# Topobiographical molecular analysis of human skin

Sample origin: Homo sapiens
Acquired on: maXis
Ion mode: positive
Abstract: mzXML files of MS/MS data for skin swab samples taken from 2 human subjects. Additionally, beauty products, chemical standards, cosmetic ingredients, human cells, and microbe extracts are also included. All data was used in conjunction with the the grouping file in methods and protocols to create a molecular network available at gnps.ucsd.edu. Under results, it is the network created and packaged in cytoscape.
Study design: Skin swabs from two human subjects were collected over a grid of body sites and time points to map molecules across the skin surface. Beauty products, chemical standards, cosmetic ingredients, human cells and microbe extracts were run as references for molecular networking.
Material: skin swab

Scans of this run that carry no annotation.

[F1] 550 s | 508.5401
mz,intensity
508.5467,100
256.2611,11
269.2481,11
234.2245,9
179.1079,8
222.1941,8
238.2479,8
506.3316,8
109.0263,8
127.1118,8

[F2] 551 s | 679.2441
mz,intensity
365.1350,100
337.1037,53
366.1391,33
283.2618,15
338.1067,11
676.6057,9
677.5242,6
367.1427,5
267.1526,5
284.2691,4

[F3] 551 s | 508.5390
mz,intensity
508.5423,100
256.2612,17
269.2451,16
284.2941,14
142.0753,10
203.1461,9
505.3799,9
193.1270,9
365.1251,9
108.0880,9

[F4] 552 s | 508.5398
mz,intensity
508.5464,100
284.2968,15
269.2439,12
256.2679,12
506.3829,9
111.0829,9
237.1427,9
115.0721,8
171.0994,8
185.1248,8

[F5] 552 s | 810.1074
mz,intensity
283.2621,100
810.1127,81
115.1119,40
365.1347,37
173.1561,29
284.2703,28
174.1582,21
366.1451,18
365.0121,16
775.5921,15

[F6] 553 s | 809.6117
mz,intensity
809.6158,100
283.2614,36
365.1328,29
284.2592,22
233.1770,20
366.1386,19
289.2370,15
807.5597,12
173.1554,12
117.0913,11

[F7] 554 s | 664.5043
mz,intensity
664.5099,100
661.5193,29
662.5334,29
656.4946,22
173.1539,20
231.1938,19
661.4712,19
662.4811,14
662.0078,13
655.9922,13

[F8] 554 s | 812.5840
mz,intensity
810.1151,100
809.6115,82
810.6223,67
812.5903,64
365.1366,24
173.1508,20
115.1125,17
283.2613,12
233.1700,11
231.1924,9

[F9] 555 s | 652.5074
mz,intensity
337.1044,100
361.2350,58
379.2482,23
338.1048,21
362.2397,20
411.3627,18
267.1566,14
344.2319,11
380.2486,10
205.1219,10

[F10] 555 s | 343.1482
mz,intensity
163.0742,100
105.0327,44
165.0800,11
164.0777,11
311.2168,7
121.0641,7
249.1798,6
341.1331,6
341.3607,6
259.0836,6

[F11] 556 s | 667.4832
mz,intensity
667.4890,100
665.0090,85
664.5078,84
665.5108,72
173.1525,36
115.1101,27
656.4968,24
656.0001,19
658.4691,13
175.1382,12

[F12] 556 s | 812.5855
mz,intensity
810.1161,100
809.6149,93
812.5952,87
810.6193,63
365.1349,33
173.1532,21
115.1114,12
283.2594,12
234.1766,11
117.0907,10

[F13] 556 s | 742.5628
mz,intensity
262.2523,100
724.5698,54
725.5719,24
544.5038,22
562.5165,20
263.2563,18
580.5300,14
563.5182,12
280.2622,11
250.2507,8

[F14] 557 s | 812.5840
mz,intensity
810.1130,100
812.5941,89
809.6125,87
810.6165,64
115.1110,27
173.1514,27
365.1323,22
117.0907,20
231.1939,15
233.1700,13

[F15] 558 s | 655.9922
mz,intensity
655.9965,100
401.2306,96
115.1086,83
411.3625,66
379.2469,64
173.1523,62
309.2765,61
380.2494,58
653.5095,39
402.2298,38

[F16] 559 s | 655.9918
mz,intensity
655.9976,100
173.1524,42
309.2777,37
652.5165,37
231.1942,36
402.2304,30
233.1764,27
401.2298,26
298.7354,22
117.0935,21

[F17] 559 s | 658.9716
mz,intensity
173.1536,100
655.9993,81
309.2777,71
656.4977,69
401.2286,61
269.7189,58
656.5831,35
270.2209,33
231.1937,32
289.2323,31

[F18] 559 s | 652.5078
mz,intensity
337.1028,100
379.2461,27
652.5146,26
361.2302,20
338.1092,19
231.1977,16
173.1555,15
380.2474,14
127.0761,13
298.7375,13

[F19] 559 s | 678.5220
mz,intensity
365.1353,100
337.1037,42
366.1384,27
676.6082,10
283.2625,10
678.5314,9
338.1086,9
675.4783,8
367.1444,7
675.9786,7

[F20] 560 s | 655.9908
mz,intensity
655.9966,100
173.1532,52
653.5088,27
401.2303,24
233.1725,23
298.7406,20
309.2789,18
270.2174,17
115.1110,16
231.1930,14

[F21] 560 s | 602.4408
mz,intensity
588.5346,100
602.4435,100
317.1690,99
365.1335,47
412.3671,30
411.3579,20
191.1208,19
570.5134,19
121.1035,18
505.8252,18

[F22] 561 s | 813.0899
mz,intensity
810.1155,100
809.6133,92
810.6180,68
813.0944,40
811.1168,26
115.1116,17
117.0900,16
173.1531,15
499.3380,11
365.1348,11

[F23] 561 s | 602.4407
mz,intensity
411.3602,100
412.3641,45
602.4438,30
317.1700,17
318.1744,10
413.3632,8
107.0467,8
145.0983,7
337.1113,7
599.4398,6

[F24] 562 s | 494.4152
mz,intensity
193.1222,100
175.1110,28
99.0441,27
133.0998,25
194.1261,20
163.0748,15
105.0696,11
147.1159,10
297.2756,8
101.0563,6

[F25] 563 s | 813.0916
mz,intensity
809.6151,100
810.1176,86
810.6151,67
813.0975,66
173.1543,26
811.1187,24
115.1109,15
117.0911,10
283.2624,9
231.1904,9

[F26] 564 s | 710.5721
mz,intensity
365.1334,100
366.1384,32
710.5775,23
707.5718,8
231.1946,7
108.0899,6
707.5107,6
233.1728,6
706.5586,5
708.5806,5

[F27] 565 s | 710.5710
mz,intensity
365.1357,100
366.1382,51
367.1399,10
707.5758,9
708.5765,9
710.5800,9
357.3435,5
707.5048,5

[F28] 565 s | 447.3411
mz,intensity
149.0226,100
167.0322,59
365.1350,24
150.0240,16
121.0261,13
141.1620,11
168.0393,10
191.1483,10
186.1350,9
195.1214,9

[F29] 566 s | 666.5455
mz,intensity
666.5479,100
231.1941,58
313.3085,52
507.4261,41
663.5488,40
173.1527,37
665.0102,32
664.5567,31
664.5131,30
309.2752,30

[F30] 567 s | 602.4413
mz,intensity
602.4474,100
317.1700,49
365.1330,28
261.1084,17
600.4258,16
93.0687,14
588.5341,12
599.4533,11
267.2283,11
318.1768,11

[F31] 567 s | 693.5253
mz,intensity
693.5280,100
255.2291,19
691.4630,19
690.5800,18
115.1110,16
135.1142,13
691.6013,13
395.2439,12
173.1546,11
527.3943,11

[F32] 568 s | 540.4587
mz,intensity
211.1322,100
193.1196,31
522.4855,22
212.1336,14
175.1113,13
504.4742,12
250.2520,11
538.5358,7
147.1140,7
523.4868,6

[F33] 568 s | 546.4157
mz,intensity
337.1027,100
233.1136,69
543.3887,62
544.3834,54
327.1276,52
417.2820,52
214.1512,48
243.9413,48
151.0738,46
159.1225,46

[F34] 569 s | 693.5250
mz,intensity
693.5300,100
173.1519,7
255.2283,7
685.0157,6
233.1758,5
115.1104,5
117.0902,4
686.0129,4
175.1311,4
256.2338,3

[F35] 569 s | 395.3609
mz,intensity
133.1016,100
157.1030,47
195.1235,45
145.1010,44
175.1435,44
128.0641,42
137.1332,34
297.2634,31
117.0704,27
123.9379,27

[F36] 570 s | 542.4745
mz,intensity
211.1311,100
195.1357,29
175.1127,18
193.1229,14
196.1371,14
540.4099,11
133.1015,9
539.5101,9
212.1337,8
114.0697,8

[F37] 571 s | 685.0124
mz,intensity
685.0127,100
173.1520,72
231.1942,59
682.5542,54
233.1722,53
681.8515,39
115.1112,38
403.2475,35
683.0223,34
683.4827,32

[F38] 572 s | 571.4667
mz,intensity
411.3593,100
412.3631,44
175.1117,16
569.4341,12
283.2608,10
185.0785,8
237.1485,8
412.3095,8
121.1010,8
365.1294,8

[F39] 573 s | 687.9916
mz,intensity
685.0188,100
685.5145,86
686.0212,36
687.9897,34
173.1539,33
233.1720,32
231.1940,30
115.1105,22
301.2224,21
298.7405,18

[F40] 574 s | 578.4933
mz,intensity
313.3087,100
419.3736,35
401.3645,30
225.2563,19
357.3331,18
314.3145,16
337.1011,16
420.3763,16
527.4645,15
528.4673,14

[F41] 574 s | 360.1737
mz,intensity
163.0745,100
105.0331,35
164.0770,11

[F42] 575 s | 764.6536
mz,intensity
283.2605,100
764.6599,100
762.6614,22
284.2633,19
307.2614,18
233.1724,17
117.0927,15
761.5339,14
762.5651,14
728.6063,12

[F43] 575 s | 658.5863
mz,intensity
309.2789,100
459.3589,20
310.2805,18
643.5692,9
642.5657,9
655.4351,9
365.1311,8
403.2421,8
308.6826,7
107.0693,7

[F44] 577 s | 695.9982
mz,intensity
693.5292,100
696.0082,90
694.0317,83
173.1520,15
685.0168,12
115.1110,10
685.5242,9
233.1736,6
117.0917,6
175.1322,5

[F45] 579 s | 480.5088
mz,intensity
480.5125,100
141.1111,17
125.1025,9
187.0964,8
337.1202,8
177.1249,7
229.9541,7
231.0589,7
312.3294,7
283.1760,7

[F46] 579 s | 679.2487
mz,intensity
365.1350,100
337.1032,50
366.1386,22
338.1075,16
284.2629,9
283.2592,8
676.6022,6
677.6075,6
367.1401,4

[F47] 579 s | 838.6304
mz,intensity
838.6287,100
309.2774,92
227.1996,86
836.6382,33
834.6978,32
834.6312,31
173.1548,28
662.6135,22
261.2210,21
310.2812,20

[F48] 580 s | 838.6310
mz,intensity
838.6346,100
309.2805,43
680.6124,29
233.1709,27
227.1998,24
835.7028,22
834.6887,21
836.7081,20
173.1500,19
175.1320,14

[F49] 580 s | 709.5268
mz,intensity
365.1348,100
366.1372,30
309.2772,11
367.1403,6
310.2796,4

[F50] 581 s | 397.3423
mz,intensity
397.3454,100
395.3638,13
145.1000,7
159.1181,6
105.0677,5
95.0819,5
378.3304,5
311.2621,5
131.0844,4
98.0672,4

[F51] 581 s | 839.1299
mz,intensity
839.1422,100
117.0888,37
227.1977,31
407.3110,26
837.5932,25
830.6186,24
309.2740,19
365.1307,18
173.1533,18
837.1305,18

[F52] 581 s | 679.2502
mz,intensity
365.1347,100
337.1032,54
366.1388,25
283.2603,11
367.1346,8
338.1070,8
677.6148,6
361.2323,6
173.1547,5
663.4556,5

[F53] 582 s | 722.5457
mz,intensity
722.5522,100
283.2609,27
720.6351,15
173.1529,10
117.0913,9
720.8820,6
308.2631,6
115.1105,5
714.0400,4
719.6029,4

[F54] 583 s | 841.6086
mz,intensity
839.1357,100
838.6364,85
839.6399,82
841.6130,68
173.1514,32
117.0903,19
231.1912,18
115.1114,16
227.1995,15
233.1740,13

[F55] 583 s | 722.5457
mz,intensity
722.5519,100
283.2640,8
720.6328,7
173.1524,7
720.5618,4
714.5444,4
381.1076,3
233.1730,3
719.5270,3
115.1125,3

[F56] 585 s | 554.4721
mz,intensity
211.1307,100
193.1210,19
133.1003,16
538.5127,14
327.2068,13
161.1327,11
212.1322,10
489.4030,10
177.0889,9
233.9114,9

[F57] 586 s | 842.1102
mz,intensity
839.1375,100
838.6326,63
839.6381,59
842.1188,34
173.1528,31
840.1337,22
117.0912,14
115.1112,12
175.1297,10
159.1351,8

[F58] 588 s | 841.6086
mz,intensity
838.6345,100
841.6157,78
839.1387,71
839.6361,65
173.1523,25
115.1113,13
231.1955,11
233.1749,10
117.0899,8
175.1323,8

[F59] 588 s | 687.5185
mz,intensity
687.5176,100
309.2766,95
685.5023,33
255.2340,30
310.2797,24
401.2296,22
684.4883,17
283.2616,13
684.5226,13
133.0839,13

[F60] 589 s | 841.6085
mz,intensity
841.6157,100
838.6348,93
839.1341,88
839.6431,55
173.1526,49
233.1748,16
231.1957,16
115.1123,13
289.2371,9
365.1316,8

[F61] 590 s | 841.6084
mz,intensity
838.6343,100
839.1368,96
841.6120,94
839.6389,72
173.1545,28
115.1115,21
117.0898,17
233.1726,13
231.1961,12
839.7268,8

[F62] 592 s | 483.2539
mz,intensity
141.1121,100
112.0895,16
142.1179,12
283.1814,10
243.8327,9
284.8600,8
463.3867,8
480.5329,8
219.0611,7
270.9805,7
